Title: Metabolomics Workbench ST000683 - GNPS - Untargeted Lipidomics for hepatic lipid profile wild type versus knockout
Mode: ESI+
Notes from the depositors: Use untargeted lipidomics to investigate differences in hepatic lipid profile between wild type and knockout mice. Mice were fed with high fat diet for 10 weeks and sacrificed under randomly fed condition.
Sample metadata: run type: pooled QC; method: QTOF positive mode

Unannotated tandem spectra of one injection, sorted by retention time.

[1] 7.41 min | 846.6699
m/z 184.0737 intensiteit 110
m/z 705.5874 intensiteit 32
m/z 788.6182 intensiteit 999
m/z 846.6674 intensiteit 228

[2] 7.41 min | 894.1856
m/z 184.0728 intensiteit 170
m/z 594.9382 intensiteit 221
m/z 683.0087 intensiteit 376
m/z 771.0773 intensiteit 518
m/z 787.1109 intensiteit 487
m/z 791.4858 intensiteit 183
m/z 811.5995 intensiteit 256
m/z 812.5964 intensiteit 133
m/z 834.5159 intensiteit 144
m/z 834.5464 intensiteit 258
m/z 836.6161 intensiteit 999
m/z 877.1469 intensiteit 357
m/z 877.1757 intensiteit 363
m/z 894.1904 intensiteit 889

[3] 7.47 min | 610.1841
m/z 147.0659 intensiteit 72
m/z 221.0846 intensiteit 281
m/z 266.9996 intensiteit 224
m/z 281.0517 intensiteit 311
m/z 311.2585 intensiteit 750
m/z 339.2901 intensiteit 903
m/z 355.0704 intensiteit 886
m/z 400.9866 intensiteit 180
m/z 415.0383 intensiteit 134
m/z 489.0569 intensiteit 70
m/z 575.5034 intensiteit 999
m/z 577.1270 intensiteit 75
m/z 593.5154 intensiteit 162
m/z 610.1838 intensiteit 537

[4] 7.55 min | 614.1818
m/z 313.2721 intensiteit 114
m/z 314.2757 intensiteit 256
m/z 315.2786 intensiteit 345
m/z 316.2825 intensiteit 252
m/z 338.2769 intensiteit 178
m/z 339.2803 intensiteit 300
m/z 340.2834 intensiteit 308
m/z 341.2894 intensiteit 164
m/z 357.0680 intensiteit 151
m/z 359.0683 intensiteit 116
m/z 577.5125 intensiteit 114
m/z 578.5123 intensiteit 300
m/z 579.5170 intensiteit 999
m/z 614.1832 intensiteit 982

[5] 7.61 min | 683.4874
m/z 496.2712 intensiteit 32
m/z 497.2739 intensiteit 91
m/z 498.2740 intensiteit 86
m/z 553.3357 intensiteit 86
m/z 554.3349 intensiteit 144
m/z 609.3969 intensiteit 79
m/z 610.3997 intensiteit 232
m/z 665.4584 intensiteit 43
m/z 666.4637 intensiteit 999
m/z 683.4875 intensiteit 260

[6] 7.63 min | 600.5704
m/z 236.2411 intensiteit 27
m/z 262.2530 intensiteit 160
m/z 264.2693 intensiteit 217
m/z 280.2623 intensiteit 23
m/z 282.2772 intensiteit 40
m/z 300.2604 intensiteit 25
m/z 313.2727 intensiteit 41
m/z 326.2753 intensiteit 29
m/z 340.2949 intensiteit 32
m/z 565.5051 intensiteit 157
m/z 582.5559 intensiteit 67
m/z 582.5845 intensiteit 32
m/z 583.4956 intensiteit 23
m/z 600.5662 intensiteit 999

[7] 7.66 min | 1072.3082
m/z 267.0027 intensiteit 23
m/z 281.0475 intensiteit 44
m/z 341.0164 intensiteit 51
m/z 355.0703 intensiteit 142
m/z 371.1015 intensiteit 107
m/z 429.0891 intensiteit 106
m/z 445.1202 intensiteit 81
m/z 503.1041 intensiteit 24
m/z 503.1183 intensiteit 36
m/z 519.1332 intensiteit 28
m/z 664.4520 intensiteit 24
m/z 665.4731 intensiteit 56
m/z 1037.2657 intensiteit 92
m/z 1072.3064 intensiteit 999

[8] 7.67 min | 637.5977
m/z 245.2264 intensiteit 35
m/z 263.2372 intensiteit 73
m/z 264.2408 intensiteit 59
m/z 265.2531 intensiteit 35
m/z 337.2728 intensiteit 548
m/z 338.2766 intensiteit 556
m/z 339.2887 intensiteit 543
m/z 340.2919 intensiteit 578
m/z 528.4863 intensiteit 42
m/z 601.5192 intensiteit 47
m/z 602.5202 intensiteit 999
m/z 620.5308 intensiteit 314

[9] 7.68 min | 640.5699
m/z 337.2726 intensiteit 45
m/z 338.2778 intensiteit 113
m/z 339.2822 intensiteit 240
m/z 340.2873 intensiteit 312
m/z 341.2928 intensiteit 294
m/z 342.2976 intensiteit 184
m/z 343.3022 intensiteit 72
m/z 602.5272 intensiteit 27
m/z 603.5281 intensiteit 80
m/z 604.5331 intensiteit 51
m/z 605.5309 intensiteit 863
m/z 622.6041 intensiteit 54
m/z 623.5358 intensiteit 285
m/z 640.5693 intensiteit 999

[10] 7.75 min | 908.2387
m/z 221.0865 intensiteit 32
m/z 281.0488 intensiteit 44
m/z 341.0248 intensiteit 43
m/z 355.0713 intensiteit 147
m/z 371.1013 intensiteit 129
m/z 429.0912 intensiteit 66
m/z 445.1221 intensiteit 96
m/z 608.9927 intensiteit 42
m/z 697.0386 intensiteit 27
m/z 697.0656 intensiteit 50
m/z 785.1355 intensiteit 144
m/z 801.1614 intensiteit 103
m/z 850.6605 intensiteit 178
m/z 908.2390 intensiteit 999

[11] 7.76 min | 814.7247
m/z 124.9997 intensiteit 64
m/z 184.0729 intensiteit 999
m/z 185.0760 intensiteit 357
m/z 796.6791 intensiteit 173
m/z 812.0887 intensiteit 87

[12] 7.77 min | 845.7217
m/z 184.0739 intensiteit 188
m/z 787.6692 intensiteit 999
m/z 845.7153 intensiteit 215
